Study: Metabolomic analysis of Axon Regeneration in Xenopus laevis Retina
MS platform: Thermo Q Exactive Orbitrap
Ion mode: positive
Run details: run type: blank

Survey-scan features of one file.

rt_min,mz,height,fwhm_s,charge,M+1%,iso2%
5.50,127.1230,1.4e5,6,-,-,-
5.50,122.0813,1.4e5,6,-,-,-
5.50,261.1305,1.2e5,5,1,11,-
5.50,146.1650,1.2e5,5,1,8,-
5.50,257.1355,1.1e5,5,1,12,-
5.50,341.2657,1.1e5,6,-,-,-
5.50,210.1697,9.6e4,5,-,-,-
5.50,146.0187,9.2e4,6,-,-,-
5.50,104.9926,9.1e4,5,-,-,-
5.50,125.1074,9.0e4,5,-,-,-
5.50,250.2009,8.6e4,5,-,-,-
5.50,259.1512,8.6e4,5,-,-,-
5.50,296.2427,7.9e4,5,-,-,-
5.50,122.0965,7.8e4,5,-,-,-
5.50,182.1385,7.4e4,4,-,-,-
5.50,196.1442,7.4e4,4,-,-,-
5.50,145.9853,7.3e4,4,-,-,-
5.50,201.1095,7.1e4,5,-,-,-
5.50,227.1250,6.7e4,5,-,-,-
5.50,355.2812,6.7e4,6,1,23,-
5.50,264.1365,6.6e4,4,-,-,-
5.50,216.9224,6.6e4,6,-,-,-
5.50,196.0037,6.5e4,5,-,-,-
5.50,224.1853,5.3e4,5,-,-,-
5.50,229.1043,5.1e4,5,-,-,-
5.50,194.1173,4.8e4,4,-,-,-
5.50,243.1199,4.7e4,5,-,-,-
5.50,310.1418,4.6e4,6,-,-,-
5.50,188.0891,4.6e4,5,-,-,-
5.50,240.1801,4.4e4,5,-,-,-
5.50,325.1539,4.4e4,6,-,-,-
5.50,103.9557,4.3e4,4,-,-,-
5.50,141.1021,4.3e4,5,-,-,-
5.50,202.1911,4.0e4,5,-,-,-
5.50,157.0970,3.8e4,5,-,-,-
5.50,165.0507,3.8e4,5,-,-,-
5.50,139.1228,3.6e4,6,-,-,-
5.50,231.1199,3.6e4,6,-,-,-
5.50,134.1175,3.5e4,5,-,-,-
5.50,144.1018,3.5e4,4,-,-,-
5.50,165.1120,3.5e4,4,-,-,-
5.50,322.9697,3.5e4,6,-,-,-
5.50,193.1433,3.4e4,4,-,-,-
5.50,186.9952,3.4e4,4,-,-,-
5.50,168.1130,3.3e4,5,-,-,-
5.50,278.2321,3.3e4,4,-,-,-
5.50,225.0717,3.2e4,6,-,-,-
5.50,208.1540,3.1e4,5,-,-,-
5.50,158.1538,3.0e4,5,-,-,-
5.50,336.2738,3.0e4,5,-,-,-
5.50,174.1851,3.0e4,5,-,-,-
5.50,195.1225,2.8e4,5,-,-,-
5.50,118.0864,2.8e4,5,-,-,-
5.50,141.1385,2.8e4,5,-,-,-
5.50,236.1853,2.7e4,4,-,-,-
5.50,245.0992,2.5e4,6,-,-,-
5.50,230.9380,2.5e4,6,-,-,-
5.50,224.1489,2.5e4,5,-,-,-
5.50,156.1381,2.4e4,4,-,-,-
5.50,128.1434,2.4e4,4,-,-,-
5.50,272.1545,2.4e4,7,-,-,-
5.50,144.1381,2.4e4,6,-,-,-
5.50,220.2057,2.4e4,5,-,-,-
5.50,231.2176,2.3e4,5,-,-,-
5.50,164.1280,2.3e4,5,-,-,-
5.50,163.1227,2.3e4,4,-,-,-
5.50,169.1333,2.3e4,6,-,-,-
5.50,233.1744,2.2e4,5,-,-,-
5.50,157.1698,2.2e4,5,-,-,-
5.50,252.2165,2.2e4,5,-,-,-
5.50,350.3258,2.2e4,5,-,-,-
5.50,171.1490,2.2e4,6,-,-,-
5.50,322.2946,2.1e4,6,-,-,-
5.50,300.3256,2.1e4,6,-,-,-
5.50,324.1571,2.1e4,6,-,-,-
5.50,136.1120,2.1e4,5,-,-,-
5.50,312.1400,2.1e4,5,-,-,-
5.50,131.0637,2.0e4,4,-,-,-
5.50,252.1801,2.0e4,5,-,-,-
5.50,241.0492,1.9e4,6,-,-,-
5.50,178.1224,1.9e4,5,-,-,-
5.50,148.9351,1.9e4,6,-,-,-
5.50,294.2270,1.9e4,5,-,-,-
5.50,323.1563,1.9e4,5,-,-,-
5.52,305.1477,2.1e5,5,1,10,38
5.52,245.1356,6.7e4,5,-,-,-
5.65,90.9770,3.2e5,3,-,-,-
5.65,104.1073,1.3e5,8,-,-,-
5.65,90.0918,1.0e5,8,-,-,-
5.65,81.0452,9.8e4,8,-,-,-
5.65,88.1125,8.6e4,9,-,-,-
5.65,97.0764,8.5e4,8,-,-,-
5.65,104.9925,6.3e4,3,-,-,-
5.65,88.0761,5.2e4,10,-,-,-
5.65,302.0780,4.2e4,10,-,-,-
5.65,75.0940,4.0e4,9,-,-,-
5.65,80.9484,3.9e4,6,-,-,-
5.65,85.0765,3.6e4,10,-,-,-
5.65,87.0921,1.9e4,9,-,-,-
5.69,278.0665,2.5e5,8,2,41,-
